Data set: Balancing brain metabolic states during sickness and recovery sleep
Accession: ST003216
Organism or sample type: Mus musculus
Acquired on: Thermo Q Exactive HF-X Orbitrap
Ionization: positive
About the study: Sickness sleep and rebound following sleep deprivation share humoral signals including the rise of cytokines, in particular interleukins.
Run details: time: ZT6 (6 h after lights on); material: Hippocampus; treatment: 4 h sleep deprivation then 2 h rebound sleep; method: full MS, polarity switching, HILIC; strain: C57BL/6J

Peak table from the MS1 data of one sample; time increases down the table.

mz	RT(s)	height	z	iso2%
98.984	598	5.5e6	-	-
545.986	598	1.7e6	-	-
379.936	598	4.7e5	-	-
221.077	598	4.0e5	-	-
643.963	598	3.0e5	-	-
502.944	599	3.0e6	1	-
124.087	599	2.8e6	-	-
317.990	599	1.2e6	-	-
240.003	599	4.6e5	-	-
459.902	600	4.6e6	1	3
116.011	600	2.0e6	-	-
142.030	600	5.0e5	-	-
465.078	600	4.8e5	-	-
443.942	600	4.5e5	-	-
248.087	602	4.0e5	-	-
335.073	603	1.7e6	-	-
181.071	603	6.6e5	-	-
294.938	603	5.3e5	-	-
200.101	603	3.6e5	-	-
140.011	604	5.9e6	1	-
338.076	604	5.1e6	1	-
112.050	604	2.7e6	-	-
400.900	604	1.2e6	-	-
422.035	604	3.0e5	-	-
97.028	605	1.2e6	-	-
433.886	605	5.6e5	-	-
636.759	605	5.2e5	-	-
399.904	605	3.4e5	-	-
81.033	606	1.9e6	-	-
274.948	606	9.7e5	-	-
127.039	606	7.4e5	-	-
514.837	606	5.1e5	-	-
400.969	606	3.7e5	-	-
148.060	607	2.6e6	-	-
122.081	607	2.4e6	-	-
438.842	607	6.3e5	-	-
383.115	607	5.0e5	-	-
120.966	607	3.6e5	-	-
414.883	607	3.5e5	-	-
205.082	607	3.4e5	-	-
85.028	607	3.1e5	-	-
203.052	608	3.6e6	1	-
336.894	608	1.9e6	-	-
437.133	608	1.1e6	1	-
244.079	608	5.6e5	-	-
494.847	608	5.1e5	-	-
190.050	608	5.1e5	-	-
654.770	608	3.2e5	-	-
109.028	609	3.8e6	1	-
216.087	609	1.2e6	-	-
145.049	609	3.3e5	-	-
402.056	611	9.4e5	-	-
256.928	611	8.7e5	-	-
382.959	611	5.2e5	-	-
171.005	611	4.1e5	-	-
389.132	611	3.7e5	-	-
122.081	612	3.0e6	-	-
285.121	612	1.3e6	1	-
283.019	612	1.3e6	-	-
278.063	612	1.1e6	-	-
148.060	613	4.1e6	-	-
144.102	613	2.7e6	1	-
562.154	613	1.3e6	1	-
212.089	613	6.5e5	-	-
482.198	613	3.9e5	-	-
152.055	613	3.5e5	-	-
194.085	614	5.0e6	-	-
86.060	614	1.6e6	-	-
84.044	614	1.3e6	-	-
212.120	614	5.3e5	-	-
84.081	614	3.9e5	-	-
112.051	615	4.4e6	1	-
588.086	615	5.3e5	-	-
623.031	615	5.1e5	-	-
90.091	615	4.1e5	-	-
116.107	615	3.7e5	-	-
262.140	615	3.0e5	-	-
223.075	616	5.0e6	1	3
268.102	616	1.5e6	1	-
346.041	616	9.7e5	-	-
219.134	616	6.0e5	-	-
469.049	616	4.6e5	-	-
165.088	617	5.3e6	-	-
122.081	617	3.2e6	-	-
132.102	617	2.0e6	-	-
114.066	618	4.2e6	-	-
128.107	620	2.9e6	-	-
191.066	620	1.4e6	1	-
313.029	621	5.6e5	-	-
219.005	622	2.1e6	1	-
132.102	622	2.0e6	-	-
243.026	622	1.9e6	1	-
176.962	622	1.2e6	-	-
237.016	622	1.1e6	-	-
261.037	622	9.8e5	-	-
316.904	622	4.5e5	-	-
273.037	623	6.3e5	-	-
303.047	624	2.0e6	1	-
343.040	624	4.0e5	-	-
97.028	626	1.1e6	-	-
